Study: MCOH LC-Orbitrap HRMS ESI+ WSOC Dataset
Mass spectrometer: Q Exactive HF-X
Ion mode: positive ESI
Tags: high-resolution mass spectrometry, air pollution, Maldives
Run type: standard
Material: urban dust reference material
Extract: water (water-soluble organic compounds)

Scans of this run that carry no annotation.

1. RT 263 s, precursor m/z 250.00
[54.9858, 5] [56.9650, 58] [71.9518, 15] [98.9786, 100] [99.9820, 2] [101.0106, 2] [102.9706, 2] [112.9222, 4] [116.9858, 28] [119.0189, 3] [130.9328, 7] [134.9963, 3] [158.0124, 2] [160.0454, 2] [172.9434, 3] [214.9538, 5] [232.9643, 4] [240.9866, 3]

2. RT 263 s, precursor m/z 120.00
[56.9650, 66] [58.0654, 6] [59.0732, 2] [60.0446, 8] [60.0558, 16] [60.0810, 14] [71.9519, 12] [86.0417, 3] [98.9787, 100] [101.0107, 8] [104.1093, 6] [116.9859, 30]

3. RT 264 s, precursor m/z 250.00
[54.9858, 4] [56.9650, 52] [71.9519, 13] [98.9787, 100] [99.9821, 2] [101.0107, 2] [102.9705, 2] [112.9222, 4] [116.9858, 27] [119.0189, 2] [130.9328, 7] [134.9964, 4] [158.0124, 3] [160.0454, 2] [172.9434, 3] [214.9538, 5] [232.9643, 4] [240.9866, 3]

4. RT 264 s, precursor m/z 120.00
[56.9650, 63] [58.0654, 5] [60.0446, 10] [60.0559, 15] [60.0810, 13] [71.9519, 13] [86.0417, 3] [98.9787, 100] [100.0791, 3] [101.0106, 8] [104.1094, 5] [116.9859, 29]

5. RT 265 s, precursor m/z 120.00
[56.9650, 70] [58.0654, 6] [59.0732, 2] [60.0446, 12] [60.0558, 15] [60.0810, 16] [71.9519, 15] [86.0417, 3] [98.9787, 100] [100.0790, 2] [101.0107, 7] [104.1093, 7] [116.9859, 33]

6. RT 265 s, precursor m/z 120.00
[56.9650, 70] [58.0654, 5] [59.0732, 2] [60.0446, 9] [60.0558, 12] [60.0810, 14] [71.9519, 14] [86.0417, 2] [98.9787, 100] [101.0107, 8] [104.1093, 6] [116.9859, 32]

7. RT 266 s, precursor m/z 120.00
[56.9650, 66] [58.0654, 5] [60.0446, 9] [60.0558, 10] [60.0810, 16] [71.9519, 13] [86.0417, 2] [98.9787, 100] [101.0107, 7] [104.1093, 7] [116.9859, 32]

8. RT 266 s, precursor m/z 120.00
[56.9650, 60] [58.0654, 5] [60.0446, 10] [60.0558, 9] [60.0810, 14] [71.9519, 13] [86.0417, 2] [98.9787, 100] [101.0107, 7] [104.1093, 6] [116.9859, 32]

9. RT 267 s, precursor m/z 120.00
[56.9650, 67] [58.0654, 6] [59.0732, 2] [60.0446, 11] [60.0559, 9] [60.0810, 16] [71.9519, 15] [86.0417, 3] [98.9787, 100] [101.0107, 7] [104.1093, 6] [116.9859, 28]

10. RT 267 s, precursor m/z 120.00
[56.9650, 70] [58.0654, 7] [59.0732, 2] [60.0446, 10] [60.0558, 8] [60.0810, 17] [71.9519, 14] [86.0417, 2] [98.9787, 100] [101.0107, 7] [104.1093, 7] [116.9859, 31]

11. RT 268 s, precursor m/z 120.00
[56.9650, 68] [58.0654, 6] [60.0446, 12] [60.0559, 8] [60.0810, 16] [71.9519, 14] [86.0417, 3] [98.9787, 100] [100.0790, 2] [101.0107, 7] [104.1093, 7] [116.9859, 31]

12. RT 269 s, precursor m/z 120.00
[56.9650, 65] [58.0654, 7] [59.0732, 3] [60.0446, 11] [60.0558, 7] [60.0810, 18] [71.9519, 14] [86.0417, 2] [98.9787, 100] [101.0107, 7] [104.1093, 8] [116.9859, 32]
